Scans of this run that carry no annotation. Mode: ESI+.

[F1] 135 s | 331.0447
(225.0921,5) / (228.2037,5) / (231.1601,5) / (254.2144,3)
(269.0359,14) / (271.0999,3) / (282.1534,4) / (283.0884,3)
(284.1205,2) / (287.0625,100) / (295.1590,3) / (296.0974,4)
(298.1074,22) / (299.1003,13) / (303.2407,4) / (312.0750,2)
(313.1164,23) / (314.1960,10)

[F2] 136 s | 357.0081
(184.1140,20) / (283.2407,14) / (294.9441,11) / (296.9162,41)
(299.0771,13) / (310.0130,26) / (311.0388,50) / (311.9857,22)
(312.9691,35) / (314.1772,16) / (315.0949,22) / (321.1118,11)
(324.0862,20) / (325.0375,39) / (329.0615,14) / (338.0888,58)
(339.1350,84) / (340.1064,100)

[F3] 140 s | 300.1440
(199.0879,7) / (227.1826,8) / (228.1804,13) / (239.1079,7)
(240.1120,10) / (241.1149,7) / (253.1519,8) / (254.1685,13)
(255.2643,28) / (255.9803,42) / (256.7684,8) / (271.0936,20)
(272.1050,20) / (281.1222,23) / (282.0848,66) / (283.1416,100)
(284.0623,9) / (285.0586,27)

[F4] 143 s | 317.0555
(201.0089,32) / (203.0410,8) / (256.1403,12) / (257.1482,18)
(258.2952,14) / (270.1145,8) / (271.0893,44) / (272.1507,10)
(273.2052,12) / (275.2067,8) / (281.1440,7) / (285.1010,29)
(288.1768,17) / (288.9834,20) / (298.0982,71) / (299.0867,100)
(300.2830,10) / (301.0544,11)

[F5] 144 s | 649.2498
(231.1365,11) / (255.0501,6) / (299.1107,100) / (301.0422,21)
(319.1649,9) / (331.1031,12) / (383.1204,7) / (427.1407,21)
(428.1202,16) / (429.2531,12) / (444.9927,8) / (471.1974,8)
(472.1555,6) / (531.2087,34) / (549.2023,16) / (605.2277,22)
(631.1682,43) / (632.2701,23)

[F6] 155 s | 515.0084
(104.9921,33) / (186.9954,100) / (268.9985,53)

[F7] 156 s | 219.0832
(159.0504,29) / (177.0611,15) / (201.0725,1) / (202.0564,3)
(219.0829,100)

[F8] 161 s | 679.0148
(99.0156,4) / (104.9921,12) / (128.9530,11) / (133.0852,7)
(133.9870,5) / (184.0894,6) / (186.9951,52) / (219.0815,22)
(225.1093,5) / (252.3161,5) / (268.9982,100) / (295.0254,4)
(299.1383,9) / (396.8947,5) / (521.0708,4) / (548.8772,5)
(651.0353,6)

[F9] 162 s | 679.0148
(294.0451,10) / (429.9244,32) / (457.1997,12) / (505.0838,18)
(514.9670,64) / (577.3793,12) / (597.0304,33) / (617.0613,10)
(619.0296,18) / (621.2014,13) / (625.9450,16) / (635.2231,24)
(641.0746,21) / (647.3672,64) / (656.6624,12) / (660.7126,33)
(661.3752,100) / (662.3799,44)

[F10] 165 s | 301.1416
(83.0789,3) / (139.1465,5) / (183.0923,3) / (196.1774,3)
(201.1989,3) / (203.2322,13) / (219.0743,100) / (241.1261,43)
(242.1604,6) / (245.0223,6) / (255.1941,25) / (257.2136,15)
(259.1770,3) / (269.2113,5) / (273.1620,3) / (283.0708,50)
(284.2061,24) / (285.0782,3)

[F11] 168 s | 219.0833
(159.0504,28) / (177.0610,15) / (202.0563,3) / (219.0828,100)

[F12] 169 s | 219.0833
(112.0644,5) / (155.0113,10) / (156.0474,30) / (157.0828,4)
(159.0161,100) / (173.0678,6) / (174.1311,12) / (175.1548,4)
(177.0771,3) / (200.0573,32) / (201.1047,37) / (202.1102,22)

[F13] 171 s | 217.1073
(111.0466,12) / (129.0314,10) / (155.0710,85) / (173.0565,100)
(199.0658,97)

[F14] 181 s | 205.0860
(92.9767,5) / (106.0652,7) / (141.9410,6) / (162.0779,6)
(164.9219,7) / (177.0902,9) / (177.1292,4) / (187.0757,6)
(187.0853,8) / (188.0708,13) / (205.0885,100)

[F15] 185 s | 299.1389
(197.0356,10) / (199.1309,19) / (201.1904,9) / (210.1940,61)
(228.2781,21) / (229.2391,11) / (235.1612,9) / (239.2194,18)
(241.1294,31) / (243.2072,17) / (253.0858,27) / (257.1689,29)
(262.9339,23) / (271.3159,73) / (281.2374,100) / (282.1495,17)
(283.0531,8) / (289.9601,9)

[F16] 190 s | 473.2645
(175.0804,9) / (219.0264,45) / (235.0279,4) / (298.9995,4)
(391.0393,4) / (410.1187,5) / (412.9639,12) / (414.4594,9)
(415.1790,100) / (427.0542,4) / (428.4971,6) / (430.3993,5)
(431.3218,4) / (441.3264,6) / (454.4812,6) / (455.1667,33)
(456.0787,6) / (464.3448,7)

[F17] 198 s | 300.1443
(147.1381,11) / (168.0616,13) / (188.0066,12) / (193.2099,15)
(239.1508,15) / (240.1614,21) / (243.2527,10) / (254.1431,30)
(255.2502,9) / (257.2192,13) / (264.9105,36) / (268.3026,11)
(272.2978,33) / (281.2677,41) / (282.2254,100) / (283.2062,87)
(284.0887,9) / (291.0644,20)

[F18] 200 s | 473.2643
(219.1273,30) / (274.1010,6) / (280.1293,8) / (282.1678,7)
(292.9538,10) / (299.0724,10) / (334.3053,7) / (337.0967,8)
(375.3908,9) / (412.1180,7) / (413.2045,8) / (415.1980,100)
(441.1198,8) / (446.9433,10) / (454.3517,11) / (455.0951,15)
(456.1144,10) / (464.2628,11)

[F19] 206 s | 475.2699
(90.9312,3) / (112.0429,5) / (137.0991,5) / (146.9817,16)
(148.1570,5) / (157.0401,5) / (173.1099,6) / (175.1190,9)
(219.0826,100) / (351.1432,5) / (351.2493,16) / (359.3376,4)
(417.4044,5)

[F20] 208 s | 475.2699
(119.1363,4) / (219.0809,16) / (236.2761,3) / (303.1151,7)
(351.2382,34) / (361.3696,4) / (390.0839,3) / (393.1328,7)
(397.3104,5) / (415.1984,100) / (416.1943,34) / (417.1952,7)
(429.2876,4) / (434.4615,3) / (437.1710,4) / (439.1464,5)
(456.8100,29) / (458.3207,8)

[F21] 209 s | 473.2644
(199.1483,4) / (216.0452,7) / (219.0966,21) / (293.2840,6)
(310.1500,6) / (333.0515,5) / (339.2624,4) / (375.0367,3)
(383.1450,19) / (410.2998,8) / (411.0197,6) / (415.1582,100)
(425.9033,4) / (431.1026,12) / (443.0901,4) / (455.2025,45)
(456.1869,6) / (464.6938,8)

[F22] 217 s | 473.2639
(218.9723,18) / (228.1598,9) / (277.1995,4) / (279.0751,7)
(289.1287,6) / (350.2501,9) / (374.3439,24) / (409.1904,7)
(413.0549,16) / (415.1846,100) / (442.3459,14) / (454.2717,8)
(454.9948,8)

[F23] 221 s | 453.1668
(210.2129,10) / (226.2083,10) / (243.2870,7) / (259.0952,9)
(276.9821,5) / (293.1609,10) / (355.1328,7) / (392.9618,33)
(395.3510,69) / (396.1640,8) / (397.1460,6) / (409.2727,5)
(415.1488,15) / (417.2776,8) / (418.0976,6) / (434.4751,29)
(435.3167,100) / (436.2462,16)

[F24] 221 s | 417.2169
(119.0852,100) / (120.0885,59) / (157.8230,6) / (219.0833,16)
(226.0022,6) / (280.9440,7) / (290.9781,9) / (329.9458,7)
(383.8607,6)

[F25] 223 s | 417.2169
(91.0341,3) / (119.0598,100) / (120.0372,58) / (127.0746,8)
(128.0538,3) / (133.0023,5) / (134.0275,3) / (248.1585,3)
(277.0540,3) / (278.0435,5) / (295.1696,9) / (296.1069,17)

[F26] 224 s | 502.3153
(119.1096,3) / (264.2937,6) / (280.3291,6) / (295.1647,3)
(368.2277,7) / (376.3281,3) / (412.3100,4) / (415.1755,100)
(416.2733,5) / (437.2884,3) / (441.2336,3) / (442.1567,5)
(443.2982,4) / (444.1725,3) / (456.8417,4) / (484.2327,7)
(485.2836,28) / (493.9705,3)

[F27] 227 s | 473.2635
(119.0552,6) / (175.1773,7) / (192.0962,4) / (209.0278,6)
(281.1547,11) / (329.3814,5) / (339.7271,5) / (346.9611,6)
(393.2621,3) / (401.1143,7) / (415.2430,100) / (439.2719,8)
(454.0001,9) / (455.3103,34)

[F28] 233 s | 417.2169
(119.0854,100) / (120.0887,61) / (121.0921,6)

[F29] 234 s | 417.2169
(91.0411,4) / (119.0703,100) / (120.0509,60) / (126.9668,8)
(128.0491,3) / (132.9902,5) / (134.0749,3) / (248.1387,3)
(277.0712,3) / (278.0667,5) / (280.0639,2) / (295.1170,10)
(296.0903,19)

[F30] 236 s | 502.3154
(119.0433,6) / (281.1886,2) / (295.0291,5) / (397.3354,3)
(415.1564,100) / (416.1336,4) / (442.3742,3) / (484.4083,6)
(485.4094,20)

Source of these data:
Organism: Homo sapiens
Sample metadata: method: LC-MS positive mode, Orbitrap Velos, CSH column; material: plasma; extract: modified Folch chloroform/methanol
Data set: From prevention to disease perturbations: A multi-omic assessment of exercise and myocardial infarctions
